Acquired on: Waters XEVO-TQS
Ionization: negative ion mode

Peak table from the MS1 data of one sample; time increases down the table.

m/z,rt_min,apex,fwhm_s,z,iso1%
315.922,5.81,2.2e6,18,-,-
137.652,5.81,2.0e6,20,-,-
61.699,5.85,6.2e6,82,-,-
316.819,5.85,3.8e6,22,-,-
326.936,5.85,3.3e6,16,-,-
767.155,5.85,2.4e6,59,-,-
269.372,5.85,2.4e6,14,-,-
765.939,5.85,2.2e6,37,-,-
282.755,5.88,5.0e6,8,-,-
283.459,5.88,4.8e6,12,-,-
834.310,5.88,2.3e6,22,-,-
834.758,5.88,2.2e6,20,-,-
283.523,5.88,1.7e6,39,-,-
283.267,5.91,5.2e6,12,-,-
767.091,5.91,2.1e6,47,-,-
810.239,5.91,1.8e6,16,-,-
283.203,5.95,6.6e6,12,-,-
62.083,5.95,5.6e6,77,-,-
282.883,5.95,5.0e6,24,-,-
834.630,5.95,1.9e6,24,-,-
309.071,5.98,1.1e7,16,-,-
309.327,5.98,9.9e6,18,-,-
309.199,5.98,9.3e6,14,-,-
309.263,5.98,9.2e6,18,-,-
308.943,5.98,8.9e6,18,-,-
309.391,5.98,8.2e6,18,-,-
309.455,5.98,7.5e6,16,-,-
61.891,5.98,6.9e6,100,-,-
61.827,5.98,6.5e6,65,-,-
62.211,5.98,4.8e6,75,-,-
212.511,5.98,3.6e6,59,-,-
767.411,5.98,3.5e6,49,-,-
309.007,6.02,1.1e7,16,-,-
309.135,6.02,9.1e6,16,-,-
308.815,6.02,8.7e6,18,-,-
309.519,6.02,5.6e6,16,-,-
308.623,6.02,4.9e6,14,-,-
138.100,6.02,3.2e6,16,-,-
309.648,6.02,2.6e6,10,-,-
308.879,6.05,7.6e6,16,-,-
308.751,6.05,7.5e6,16,-,-
308.687,6.05,7.1e6,16,-,-
226.470,6.05,3.6e6,33,-,-
212.767,6.05,3.6e6,33,-,-
309.584,6.05,3.5e6,10,-,-
247.409,6.05,2.4e6,12,-,-
308.559,6.05,2.3e6,18,-,-
213.279,6.05,2.3e6,22,-,-
62.147,6.08,6.1e6,73,-,-
227.175,6.08,3.3e6,16,-,-
299.083,6.12,2.7e7,8,-,-
136.243,6.12,2.4e7,51,-,-
299.403,6.12,2.4e7,8,-,-
135.539,6.12,2.1e7,61,-,-
299.467,6.12,1.8e7,8,-,-
299.531,6.12,1.3e7,12,-,-
299.595,6.12,1.2e7,10,-,-
213.215,6.12,3.2e6,51,-,-
426.690,6.12,3.2e6,8,-,-
766.643,6.12,3.0e6,63,-,-
136.179,6.15,2.2e7,63,-,-
135.410,6.15,9.3e6,82,-,-
181.197,6.15,2.4e6,16,-,-
135.603,6.19,2.6e7,59,-,-
323.094,6.19,1.4e7,18,-,-
322.838,6.19,1.1e7,16,-,-
323.542,6.19,8.4e6,14,-,-
247.857,6.19,4.1e6,27,-,-
212.959,6.19,4.0e6,24,-,-
213.087,6.19,3.5e6,20,-,-
802.685,6.19,3.1e6,10,-,-
138.036,6.19,2.9e6,27,-,-
157.312,6.19,2.6e6,14,-,-
323.030,6.22,1.5e7,14,-,-
323.350,6.22,1.3e7,10,-,-
323.286,6.22,1.2e7,18,-,-
322.966,6.22,1.1e7,18,-,-
323.158,6.22,1.1e7,18,-,-
322.902,6.22,1.1e7,16,-,-
322.774,6.22,1.1e7,16,-,-
323.606,6.22,5.0e6,16,-,-
247.985,6.22,4.2e6,18,-,-
226.854,6.22,4.1e6,35,-,-
213.023,6.22,4.0e6,45,-,-
168.390,6.22,3.9e6,31,-,-
247.537,6.22,2.9e6,14,-,-
212.575,6.22,2.8e6,80,-,-
804.094,6.22,2.1e6,12,-,-
323.222,6.25,1.5e7,16,-,-
323.414,6.25,1.0e7,16,-,-
323.478,6.25,8.2e6,16,-,-
61.635,6.25,5.8e6,63,-,-
313.745,6.29,1.6e7,10,-,-
322.710,6.29,1.2e7,14,-,-
314.386,6.29,9.6e6,12,-,-
322.646,6.29,7.6e6,20,-,-
157.376,6.29,4.5e6,20,-,-
182.542,6.29,4.4e6,20,-,-
323.670,6.29,4.1e6,12,-,-
313.617,6.32,2.8e7,10,-,-
441.224,6.32,2.7e7,10,-,-
441.032,6.32,2.6e7,12,-,-
440.776,6.32,2.4e7,10,-,-
441.352,6.32,2.4e7,10,-,-
440.968,6.32,2.4e7,12,-,-
440.840,6.32,2.3e7,12,-,-
441.160,6.32,2.3e7,10,-,-
310.480,6.32,1.9e7,10,-,-
440.711,6.32,1.7e7,12,-,-
313.681,6.32,1.7e7,10,-,-
441.416,6.32,1.7e7,10,-,-
440.648,6.32,1.6e7,12,-,-
440.583,6.32,1.4e7,10,-,-
441.544,6.32,1.4e7,8,-,-
441.480,6.32,1.4e7,8,-,-
314.258,6.32,1.4e7,8,-,-
441.608,6.32,1.2e7,8,-,-
314.002,6.32,1.2e7,10,-,-
313.938,6.32,1.1e7,8,-,-
314.130,6.32,1.1e7,10,-,-
146.745,6.32,1.1e7,47,-,-
314.194,6.32,1.0e7,10,-,-
441.672,6.32,1.0e7,8,-,-
313.874,6.32,9.9e6,8,-,-
442.056,6.32,8.8e6,8,-,-
147.258,6.32,7.3e6,41,-,-
413.309,6.32,7.1e6,12,-,-
411.068,6.32,6.7e6,12,-,-
412.924,6.32,6.2e6,8,-,-
441.928,6.32,5.8e6,8,-,-
182.734,6.32,5.1e6,14,-,-
183.054,6.32,4.6e6,12,-,-
169.415,6.32,4.5e6,33,-,-
179.276,6.32,4.4e6,31,-,-
183.118,6.32,4.1e6,18,-,-
182.862,6.32,3.9e6,18,-,-
441.096,6.36,2.6e7,12,-,-
304.909,6.36,1.3e7,20,-,-
146.937,6.36,1.2e7,31,-,-
146.809,6.36,1.1e7,39,-,-
146.873,6.36,9.8e6,33,-,-
146.617,6.36,9.5e6,27,-,-
147.194,6.36,9.0e6,39,-,-
137.204,6.36,7.7e6,65,-,-
146.489,6.36,7.4e6,39,-,-
441.864,6.36,7.0e6,8,-,-
276.672,6.36,5.3e6,18,-,-
441.992,6.36,5.2e6,8,-,-
226.790,6.36,4.6e6,45,-,-
227.110,6.36,4.3e6,16,-,-
276.864,6.36,4.2e6,27,-,-
276.544,6.36,3.9e6,18,-,-
247.921,6.36,3.4e6,31,-,-
278.657,6.36,3.3e6,18,-,-
136.947,6.39,1.2e7,20,-,-
304.973,6.39,1.0e7,16,-,-
304.653,6.39,8.7e6,27,-,-
146.681,6.39,8.3e6,43,-,-
305.294,6.39,6.5e6,12,-,-
304.397,6.39,6.1e6,12,-,-
305.229,6.39,5.6e6,20,-,-
409.211,6.39,5.2e6,10,-,-
276.928,6.39,5.1e6,14,-,-
277.056,6.39,4.6e6,22,-,-
276.992,6.39,4.5e6,18,-,-
180.557,6.39,4.2e6,27,-,-
276.608,6.39,3.9e6,18,-,-
135.090,6.42,2.5e7,71,-,-
134.386,6.42,1.9e7,77,-,-
304.781,6.42,1.3e7,12,-,-
174.345,6.42,1.1e7,18,-,-
136.371,6.42,1.1e7,116,-,-
147.065,6.42,9.7e6,47,-,-
304.589,6.42,9.4e6,18,-,-
305.037,6.42,9.1e6,18,-,-
304.525,6.42,7.8e6,27,-,-
224.677,6.42,6.2e6,33,-,-
224.549,6.42,5.9e6,24,-,-
134.258,6.42,5.3e6,27,-,-
236.267,6.42,4.7e6,14,-,-
276.736,6.42,4.4e6,16,-,-
276.800,6.42,4.0e6,27,-,-
147.322,6.42,3.8e6,31,-,-
225.189,6.42,3.1e6,45,-,-
135.026,6.46,2.7e7,67,-,-
132.785,6.46,2.7e7,69,-,-
134.578,6.46,2.7e7,73,-,-
132.721,6.46,2.7e7,73,-,-
133.041,6.46,2.6e7,69,-,-
132.657,6.46,2.5e7,73,-,-
134.514,6.46,2.4e7,75,-,-
232.809,6.46,2.4e7,57,-,-
132.593,6.46,2.4e7,73,-,-
134.450,6.46,2.3e7,69,-,-
133.105,6.46,2.2e7,86,-,-
133.169,6.46,2.0e7,24,-,-
234.538,6.46,2.0e7,35,-,-
132.465,6.46,2.0e7,75,-,-
135.154,6.46,1.9e7,77,-,-
175.370,6.46,1.7e7,27,-,-
